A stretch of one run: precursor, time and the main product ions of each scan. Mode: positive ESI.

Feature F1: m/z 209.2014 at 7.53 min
• 191.066,1000
• 182.188,361
• 149.044,293
• 167.056,244
• 139.171,214
• 192.128,184
• 151.090,91
• 153.139,70
• 166.201,59
• 163.104,57
• 177.161,54
• 173.171,45
• 121.140,37
• 111.072,30
• 109.117,27
• 165.149,26
• 125.133,25
• 123.106,23

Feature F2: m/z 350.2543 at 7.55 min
• 171.120,1000
• 143.089,155
• 115.094,141
• 350.255,88
• 218.158,77
• 133.105,74
• 135.084,38
• 117.073,34
• 144.121,21

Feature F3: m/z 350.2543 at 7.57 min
• 171.110,1000
• 218.144,937
• 350.253,250
• 143.070,62
• 332.235,59
• 144.122,56
• 333.251,53
• 115.070,36
• 290.198,15
• 189.146,14
• 117.118,11
• 319.991,11

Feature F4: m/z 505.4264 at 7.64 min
• 205.149,1000
• 415.348,808
• 411.209,756
• 146.112,566
• 376.177,557
• 445.270,510
• 432.241,441
• 188.072,377
• 369.304,363
• 446.276,301
• 163.015,272
• 159.080,245
• 132.097,245
• 495.441,214
• 438.881,203
• 159.094,194
• 125.066,189

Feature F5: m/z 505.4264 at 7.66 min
• 447.355,1000
• 488.297,235
• 487.361,135
• 446.736,70
• 445.286,46
• 411.248,45
• 469.367,33
• 459.438,16
• 486.292,15
• 472.337,14
• 448.096,12
• 462.401,12
• 431.147,12
• 496.827,12
• 449.120,12
• 405.284,11
• 206.138,11
• 391.460,10

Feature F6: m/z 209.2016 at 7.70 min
• 191.085,1000
• 167.104,400
• 149.017,342
• 192.176,310
• 139.122,287
• 152.144,175
• 151.178,154
• 135.095,91
• 121.129,83
• 181.170,68
• 166.174,36
• 173.197,31
• 133.130,29
• 123.148,27
• 137.068,24
• 190.136,22
• 125.088,15
• 169.180,14

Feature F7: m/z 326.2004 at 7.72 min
• 267.115,1000
• 266.181,158
• 308.212,158
• 285.095,113
• 309.230,94
• 307.182,43
• 284.292,41
• 290.324,28
• 268.112,27
• 291.286,20
• 280.204,18

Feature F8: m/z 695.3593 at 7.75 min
• 686.632,1000
• 687.327,476
• 695.361,331
• 656.836,144
• 637.503,131
• 657.445,67
• 639.464,64
• 677.580,61
• 638.423,49
• 581.731,42
• 659.309,37
• 369.293,35
• 658.364,31
• 442.020,30
• 621.393,30
• 661.600,29
• 569.004,28
• 443.227,27

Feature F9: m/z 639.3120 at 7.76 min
• 583.250,1000
• 527.187,298
• 582.248,268
• 526.185,165
• 639.314,143
• 394.091,88
• 395.092,67
• 393.088,42
• 337.025,33
• 338.029,32
• 339.029,27
• 471.124,26
• 525.183,22
• 470.122,21
• 581.248,16

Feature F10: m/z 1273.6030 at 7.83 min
• 581.245,1000
• 525.180,363
• 637.305,269
• 393.087,99
• 337.025,61
• 526.168,31
• 613.071,30
• 1215.053,28
• 1214.761,27
• 473.285,26
• 469.113,26
• 1097.275,25
• 203.149,25
• 918.838,25
• 323.692,24
• 463.243,24
• 709.280,24
• 106.066,23

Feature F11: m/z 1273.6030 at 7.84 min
• 637.289,1000
• 581.239,361
• 525.174,111
• 637.922,22
• 469.104,18

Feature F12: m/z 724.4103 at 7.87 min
• 638.308,1000
• 706.597,793
• 707.584,791
• 687.103,313
• 637.454,299
• 575.396,267
• 665.772,241
• 480.205,200
• 633.464,193
• 659.562,192
• 428.835,189
• 355.323,180
• 566.663,178
• 406.427,172
• 309.082,164
• 367.274,164
• 231.051,151
• 679.617,151

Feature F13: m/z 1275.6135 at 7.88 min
• 638.300,1000
• 637.282,631
• 639.258,557
• 582.221,374
• 581.200,261
• 583.223,188
• 526.155,122
• 525.111,96
• 527.197,45
• 469.079,21
• 336.997,16
• 470.041,11

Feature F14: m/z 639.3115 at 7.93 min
• 583.250,1000
• 527.187,313
• 582.247,236
• 639.314,156
• 526.185,149
• 394.091,78
• 395.092,76
• 393.087,42
• 337.025,32
• 338.028,31
• 471.126,25
• 470.121,24
• 339.029,24
• 525.178,17
• 581.244,16
• 147.117,11

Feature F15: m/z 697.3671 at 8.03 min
• 637.266,1000
• 697.367,564
• 680.421,172
• 679.401,171
• 639.399,138
• 638.370,119
• 655.403,98
• 625.976,90
• 609.279,87
• 659.622,58
• 470.270,46
• 567.408,46
• 665.287,45
• 653.162,44
• 688.536,43
• 468.978,43
• 667.400,41
• 689.269,40

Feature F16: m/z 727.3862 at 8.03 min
• 669.334,1000
• 613.271,842
• 369.184,443
• 670.337,415
• 614.275,292
• 557.207,204
• 313.121,86
• 370.186,82
• 558.211,53
• 727.388,47
• 671.343,42
• 615.278,30
• 283.109,26
• 181.026,26
• 339.173,24
• 245.093,15
• 383.200,13
• 314.122,10

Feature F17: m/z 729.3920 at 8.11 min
• 670.337,1000
• 614.274,754
• 671.339,525
• 615.276,444
• 613.270,301
• 369.182,280
• 370.187,275
• 669.334,182
• 558.207,149
• 557.200,86
• 371.185,71
• 559.216,71
• 313.121,67
• 317.743,45
• 96.891,42
• 349.997,42
• 361.915,42
• 655.881,41

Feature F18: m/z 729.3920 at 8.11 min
• 670.353,1000
• 669.403,190
• 671.308,181

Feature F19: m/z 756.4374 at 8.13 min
• 669.334,1000
• 613.271,472
• 756.441,270
• 133.087,170
• 369.181,78
• 557.204,76
• 177.111,59
• 273.339,48
• 705.877,46
• 255.277,46
• 133.034,45
• 174.822,45
• 727.058,44
• 207.031,43
• 479.844,43
• 463.260,42
• 576.144,40
• 163.921,39

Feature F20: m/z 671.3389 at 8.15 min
• 370.187,1000
• 614.274,828
• 369.184,687
• 615.276,665
• 558.211,565
• 559.214,379
• 371.189,376
• 181.026,334
• 671.339,321
• 314.124,292
• 313.121,289
• 557.209,141
• 283.110,125
• 284.113,105
• 613.269,98
• 245.094,87
• 315.126,82
• 182.030,71

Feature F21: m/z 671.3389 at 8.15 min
• 614.340,1000
• 615.182,606
• 613.566,189
• 370.192,59
• 558.173,54
• 369.176,44
• 559.186,34
• 371.211,18
• 557.178,14

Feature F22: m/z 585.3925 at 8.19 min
• 220.178,1000
• 219.175,818
• 221.181,387
• 133.086,333
• 177.113,81
• 371.228,72
• 134.090,33
• 163.113,29
• 397.917,21
• 581.262,18
• 291.064,18
• 181.930,18
• 93.046,17
• 113.849,16
• 150.017,15

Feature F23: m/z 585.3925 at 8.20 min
• 220.156,1000
• 219.169,915
• 221.147,383
• 371.203,186
• 567.450,182
• 568.403,106
• 372.288,54
• 512.266,34
• 455.226,26
• 511.248,26
• 456.271,20
• 204.138,18
• 203.153,18
• 221.816,12

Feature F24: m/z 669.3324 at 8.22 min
• 369.184,1000
• 613.270,988
• 557.207,564
• 669.334,464
• 313.121,301
• 181.026,172
• 283.110,118
• 245.094,74
• 501.145,41
• 383.199,37
• 339.173,30
• 189.032,27
• 227.047,25
• 353.188,23
• 297.126,17
• 327.137,14
• 257.058,14
• 241.064,14

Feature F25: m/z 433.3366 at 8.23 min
• 223.165,1000
• 401.292,600
• 400.329,214
• 373.311,143
• 415.346,139
• 205.155,134
• 206.132,116
• 414.344,92
• 372.345,48
• 204.139,16
• 163.167,16
• 401.941,14

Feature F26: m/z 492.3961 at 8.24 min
• 434.329,1000
• 433.365,719
• 475.298,420
• 447.415,367
• 432.405,289
• 474.342,289
• 473.299,257
• 448.306,210
• 483.969,176
• 431.351,144
• 456.538,143
• 253.192,142
• 404.311,135
• 482.841,126
• 353.270,114
• 303.017,109
• 289.223,108
• 476.025,105

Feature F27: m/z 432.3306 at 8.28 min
• 222.140,1000
• 400.328,711
• 414.364,193
• 205.146,173
• 372.333,160
• 399.408,125
• 204.153,80
• 413.398,51
• 371.326,29
• 162.155,23
• 166.125,18
• 415.301,14

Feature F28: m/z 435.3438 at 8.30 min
• 206.110,1000
• 207.115,840
• 205.105,500
• 224.143,440
• 164.121,433
• 163.117,381
• 208.118,272
• 375.323,238
• 225.146,221
• 223.138,194
• 162.111,105
• 374.318,97
• 165.126,92
• 417.340,83
• 416.328,60
• 164.103,55
• 191.112,48
• 204.100,48

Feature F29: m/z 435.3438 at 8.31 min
• 224.126,1000
• 403.319,858
• 225.108,651
• 402.348,541
• 223.154,407
• 417.341,282
• 416.352,281
• 206.098,203
• 375.345,191
• 207.102,177
• 374.332,137
• 401.363,81
• 205.106,79
• 415.330,66
• 208.112,45
• 373.340,42
• 164.099,18
• 163.107,16

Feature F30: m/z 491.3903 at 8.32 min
• 473.365,1000
• 482.983,506
• 433.250,432
• 472.562,364
• 431.246,347
• 432.285,298
• 455.269,182
• 403.181,180
• 361.241,129
• 456.326,118
• 449.192,116
• 435.356,114
• 419.315,106
• 249.151,104
• 447.008,102
• 434.504,101
• 413.289,92
• 295.238,92

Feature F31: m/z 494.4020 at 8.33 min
• 267.164,1000
• 285.174,447
• 450.305,55
• 95.085,54
• 331.028,49

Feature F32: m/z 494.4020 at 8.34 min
• 267.183,1000
• 435.251,911
• 476.282,800
• 477.262,724
• 475.479,417
• 434.188,358
• 436.285,262
• 433.401,200
• 431.127,193
• 295.135,173
• 406.228,169
• 458.255,165
• 459.252,161
• 448.415,156
• 462.367,154
• 437.215,150
• 439.248,139
• 351.201,133

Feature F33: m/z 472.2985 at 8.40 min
• 472.293,1000
• 412.269,577
• 430.278,528
• 427.308,389
• 174.149,315
• 172.116,273
• 339.290,160
• 116.053,105
• 454.932,102
• 440.075,99
• 306.828,94
• 357.876,89
• 256.058,88

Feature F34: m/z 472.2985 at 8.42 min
• 455.253,1000
• 454.425,458
• 412.146,280
• 413.135,240
• 437.327,222
• 387.230,200
• 414.094,145
• 428.206,136
• 436.360,122
• 427.346,111
• 401.243,90
• 440.387,74
• 415.094,69
• 409.363,66
• 463.417,66
• 391.134,61
• 172.153,59
• 456.238,58

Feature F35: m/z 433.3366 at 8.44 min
• 205.106,1000
• 206.112,950
• 163.117,632
• 223.139,566
• 373.316,194
• 162.111,184
• 133.108,103
• 191.112,83
• 372.310,61
• 204.099,55
• 163.095,45
• 120.081,45
• 166.087,44
• 192.096,43
• 164.101,41
• 136.106,36
• 190.106,34
• 415.329,34

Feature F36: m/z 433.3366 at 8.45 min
• 223.126,1000
• 401.252,603
• 415.409,321
• 400.280,200
• 373.296,169
• 205.061,132
• 206.107,117
• 414.379,96
• 133.127,73
• 372.248,58
• 166.107,30
• 386.682,22
• 163.129,20
• 167.102,18
• 416.303,18
• 204.080,17
• 401.892,14
• 120.134,12

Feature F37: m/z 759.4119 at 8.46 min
• 401.210,1000
• 701.360,336
• 245.094,107
• 241.063,68
• 371.198,57
• 301.157,38
• 284.266,18
• 283.263,18
• 189.032,17
• 315.138,15
• 645.300,15
• 459.218,13
• 345.148,11

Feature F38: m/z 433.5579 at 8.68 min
• 133.083,1000
• 114.066,41
• 205.106,33
• 206.112,29
• 163.117,19
• 223.139,18
• 91.061,17
• 133.113,10

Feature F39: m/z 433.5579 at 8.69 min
• 133.046,1000
• 223.128,543
• 401.325,388
• 415.402,275
• 400.341,142
• 416.253,102
• 373.362,101
• 205.156,89
• 206.226,63
• 387.694,57
• 414.332,55
• 114.135,54
• 377.188,47
• 91.083,40
• 320.990,37
• 289.197,29
• 134.156,27
• 222.126,23

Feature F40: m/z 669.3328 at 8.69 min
• 369.185,1000
• 613.272,843
• 557.209,525
• 669.336,368
• 313.122,331
• 614.276,230
• 181.027,219
• 370.188,171
• 283.111,136
• 558.213,125
• 245.095,90
• 314.125,45
• 501.147,41
• 383.200,38
• 189.032,37
• 227.048,36
• 339.174,32
• 363.174,31

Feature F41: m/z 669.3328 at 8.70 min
• 613.366,1000
• 369.379,129
• 557.341,125

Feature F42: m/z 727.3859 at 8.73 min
• 669.386,1000
• 667.394,584
• 709.512,312
• 710.359,227
• 671.341,121
• 653.351,115
• 708.835,113
• 599.414,110
• 609.419,110
• 471.231,104
• 639.384,99
• 179.075,83
• 549.421,81
• 691.518,78
• 698.102,75
• 651.761,72
• 641.827,72
• 625.601,68

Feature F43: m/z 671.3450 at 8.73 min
• 363.173,1000
• 615.277,620
• 370.187,542
• 419.236,521
• 197.058,497
• 575.351,488
• 614.275,431
• 671.340,363
• 369.184,348
• 559.214,295
• 558.212,286
• 371.190,273
• 475.299,162
• 307.111,155
• 313.121,149
• 181.027,138
• 314.125,137
• 97.005,134

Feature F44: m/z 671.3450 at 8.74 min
• 614.351,1000
• 615.233,585
• 593.366,424
• 639.333,227
• 575.366,203
• 613.432,134
• 621.341,110
• 653.380,106
• 558.249,54
• 370.199,54
• 475.317,42
• 369.206,40
• 197.059,31
• 559.293,28
• 419.218,21
• 371.187,18
• 557.217,17
• 583.290,12

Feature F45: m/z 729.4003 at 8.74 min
• 197.058,1000
• 419.235,906
• 363.172,886
• 575.351,840
• 475.298,551
• 593.361,350
• 621.310,314
• 671.349,174
• 565.247,116
• 653.328,99
• 614.278,98
• 97.005,95
• 670.335,92
• 369.185,90
• 576.343,83
• 132.177,75
• 420.240,72
• 558.200,71

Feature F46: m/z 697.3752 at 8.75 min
• 583.259,1000
• 527.197,586
• 639.319,500
• 343.133,325
• 130.033,250
• 340.289,213
• 652.367,209
• 158.057,192
• 533.312,189
• 655.981,185
• 171.976,184
• 398.007,180
• 278.023,177
• 529.367,173
• 128.920,172

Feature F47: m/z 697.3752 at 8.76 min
• 639.304,1000
• 679.483,115
• 637.287,78
• 680.476,62
• 567.345,39
• 641.301,38
• 655.390,37
• 441.167,34
• 653.209,31
• 661.248,30
• 465.278,24
• 597.197,23
• 623.405,23
• 608.790,21
• 654.615,21
• 425.168,20
• 640.193,19
• 665.430,19

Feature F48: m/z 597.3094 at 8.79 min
• 331.131,1000
• 219.175,640
• 295.195,600
• 339.241,513
• 340.244,351
• 338.239,304
• 184.075,287
• 387.193,235
• 506.771,181
• 335.145,179
• 424.777,161
• 180.104,151
• 366.216,143
• 535.965,142
• 332.292,136
• 300.827,131
• 274.188,119

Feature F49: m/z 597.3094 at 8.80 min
• 579.395,1000
• 564.490,739
• 387.175,699
• 578.424,624
• 537.368,607
• 536.464,539
• 580.413,491
• 539.353,471
• 295.263,333
• 219.222,329
• 565.421,266
• 339.265,227
• 541.327,222
• 341.013,202
• 467.321,197
• 561.189,177
• 523.333,169
• 507.485,164

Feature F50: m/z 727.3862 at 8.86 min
• 727.376,1000
• 669.395,831
• 709.572,459
• 708.763,427
• 667.402,239
• 639.313,178
• 389.287,165
• 231.291,148
• 407.343,139
• 668.505,125
• 710.590,124
• 651.412,116
• 293.270,109
• 597.422,98
• 468.247,93
• 655.195,91
• 643.545,90
• 495.275,87

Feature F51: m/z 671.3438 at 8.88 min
• 615.277,1000
• 370.187,703
• 671.337,518
• 369.184,472
• 614.274,471
• 371.189,463
• 559.214,452
• 558.212,333
• 181.026,182
• 363.173,178
• 314.124,176
• 313.121,172
• 315.126,93
• 419.236,89
• 283.110,85
• 575.352,83
• 197.058,78
• 245.095,69

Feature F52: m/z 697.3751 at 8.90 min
• 679.538,1000
• 655.430,727
• 639.562,721
• 680.476,542
• 637.451,406
• 441.301,273
• 678.686,226
• 641.105,214
• 638.781,214
• 309.332,182
• 609.463,145
• 612.098,140
• 636.774,132
• 365.098,131
• 665.414,129
• 614.556,120
• 667.534,119
• 422.375,117

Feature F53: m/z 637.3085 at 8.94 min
• 581.241,1000
• 525.180,445
• 393.088,210
• 353.189,167
• 337.025,97
• 469.118,60
• 165.032,26
• 297.126,21
• 147.117,20
• 239.048,17
• 241.063,15
• 295.110,13

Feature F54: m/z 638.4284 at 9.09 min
• 582.292,1000
• 354.192,697
• 353.189,560
• 526.230,211
• 582.212,171
• 165.032,159
• 581.287,150
• 297.126,89
• 526.164,79
• 525.226,69
• 241.063,65
• 298.129,64
• 393.087,37
• 394.091,37
• 242.066,25
• 581.211,23
• 525.162,23
• 337.025,19

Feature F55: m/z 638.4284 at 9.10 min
• 582.295,1000
• 581.407,172
• 354.184,53
• 526.237,43
• 353.197,38
• 525.265,11

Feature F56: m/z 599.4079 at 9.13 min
• 220.178,1000
• 219.175,852
• 221.181,344
• 133.086,60
• 543.196,35
• 252.196,26
• 508.101,26
• 273.280,25
• 364.063,24
• 331.845,23
• 94.028,22
• 113.965,20

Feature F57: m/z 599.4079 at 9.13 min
• 220.148,1000
• 219.163,914
• 582.324,382
• 221.138,337
• 581.410,237
• 526.282,72
• 599.413,60
• 580.469,59
• 525.335,49
• 203.115,18
• 204.076,16
• 469.063,12
• 524.150,11
• 539.290,11

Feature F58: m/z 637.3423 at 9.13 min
• 637.345,1000
• 581.285,504
• 353.189,347
• 525.224,75
• 297.126,26
• 582.290,24
• 165.032,22
• 525.158,16
• 241.063,16
• 354.191,10
• 393.089,8
• 229.100,5

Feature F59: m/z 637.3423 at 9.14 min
• 581.326,1000
• 353.233,107
• 525.250,52
• 582.179,15

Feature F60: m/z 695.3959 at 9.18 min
• 637.344,1000
• 695.395,508
• 581.279,152
• 353.189,50
• 525.206,11

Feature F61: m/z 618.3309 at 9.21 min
• 562.252,1000
• 600.342,292
• 558.201,184
• 338.206,123
• 506.135,112
• 400.106,102
• 601.476,97
• 560.281,96
• 583.351,89
• 533.170,81
• 559.258,76
• 337.332,63
• 573.326,58
• 541.292,56
• 362.417,55
• 363.074,51
• 488.423,49
• 536.115,49

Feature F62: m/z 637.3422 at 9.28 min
• 353.189,1000
• 637.347,923
• 581.296,633
• 581.225,431
• 525.171,227
• 165.032,159
• 525.235,146
• 297.126,141
• 393.088,134
• 241.063,80
• 337.025,55
• 469.116,31
• 229.099,26
• 147.117,20
• 239.084,17
• 581.046,10

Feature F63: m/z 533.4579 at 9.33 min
• 475.341,1000
• 515.332,504
• 516.302,278
• 473.162,252
• 524.696,107
• 459.331,92
• 475.948,90
• 489.548,86
• 445.326,77
• 497.424,76
• 403.261,66
• 474.222,65
• 447.544,63
• 255.177,51
• 443.365,48
• 498.280,47
• 471.147,46
• 371.229,45

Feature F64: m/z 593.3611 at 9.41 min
• 475.261,1000
• 419.219,426
• 537.260,119
• 363.139,66
• 575.254,63
• 475.954,28
• 535.238,22
• 533.174,20
• 576.347,15
• 587.099,15
• 584.871,11

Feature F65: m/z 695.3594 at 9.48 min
• 635.428,1000
• 677.542,800
• 663.490,585
• 637.466,572
• 639.418,532
• 184.044,450
• 667.201,291
• 659.225,259
• 676.797,257
• 621.346,238
• 607.312,237
• 467.266,226
• 636.467,196
• 477.348,194
• 651.474,186
• 613.693,177
• 605.242,168
• 632.283,164

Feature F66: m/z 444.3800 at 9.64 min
• 427.329,1000
• 342.327,960
• 426.285,228
• 384.233,184
• 145.106,144
• 409.377,139
• 385.199,119
• 386.109,112
• 402.263,92
• 381.271,86
• 257.114,76
• 326.071,74
• 367.364,65
• 412.454,62
• 270.149,59
• 285.279,57
• 324.364,53
• 359.116,46

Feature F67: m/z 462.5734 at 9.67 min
• 145.056,1000
• 143.094,413
• 444.503,184
• 146.054,38
• 162.103,27
• 117.136,15

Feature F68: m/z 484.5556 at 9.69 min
• 467.294,1000

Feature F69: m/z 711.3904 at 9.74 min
• 369.183,1000
• 447.170,326
• 653.337,107
• 621.312,59
• 219.174,50
• 597.271,35
• 652.372,14
• 326.168,14
• 672.493,13
• 361.814,12
• 163.806,12
• 146.124,12
• 705.184,12
• 192.220,12
• 181.028,12
• 440.532,11
• 311.811,10
• 325.882,10

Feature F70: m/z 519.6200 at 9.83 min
• 461.354,1000
• 501.395,230
• 502.394,101
• 513.418,94
• 459.213,85
• 514.155,70
• 460.171,46
• 503.430,45
• 483.454,45
• 475.288,43
• 487.529,42
• 434.239,37
• 444.871,33
• 476.436,29
• 331.160,27
• 431.300,26
• 462.249,26
• 443.169,25

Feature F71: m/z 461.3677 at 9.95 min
• 205.106,1000
• 206.112,938
• 163.117,656
• 223.138,621
• 401.347,209
• 162.111,200
• 191.112,73
• 400.341,56
• 204.100,56
• 163.095,46
• 164.101,46
• 192.096,41
• 136.106,38
• 134.091,38
• 190.106,36
• 443.362,33
• 133.084,24
• 442.352,23

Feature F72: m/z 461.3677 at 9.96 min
• 223.157,1000
• 429.358,727
• 428.452,283
• 205.142,218
• 401.405,183
• 206.136,172
• 443.403,170
• 442.408,115
• 400.389,70
• 204.173,22
• 162.130,12

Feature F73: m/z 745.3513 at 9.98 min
• 687.345,1000
• 727.607,771
• 728.634,309
• 534.279,96
• 726.668,85
• 685.343,78
• 684.652,59
• 615.223,44
• 184.138,38
• 723.186,37
• 535.251,36
• 686.343,35
• 688.149,34
• 503.362,33
• 519.304,29
• 312.930,28
• 657.371,27
• 533.390,26

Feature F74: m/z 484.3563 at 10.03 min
• 467.414,1000
• 466.489,702

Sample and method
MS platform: LTQ Velos ETD
Sample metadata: method: lipidomics LC-MS/MS positive mode; run type: pooled QC
Study: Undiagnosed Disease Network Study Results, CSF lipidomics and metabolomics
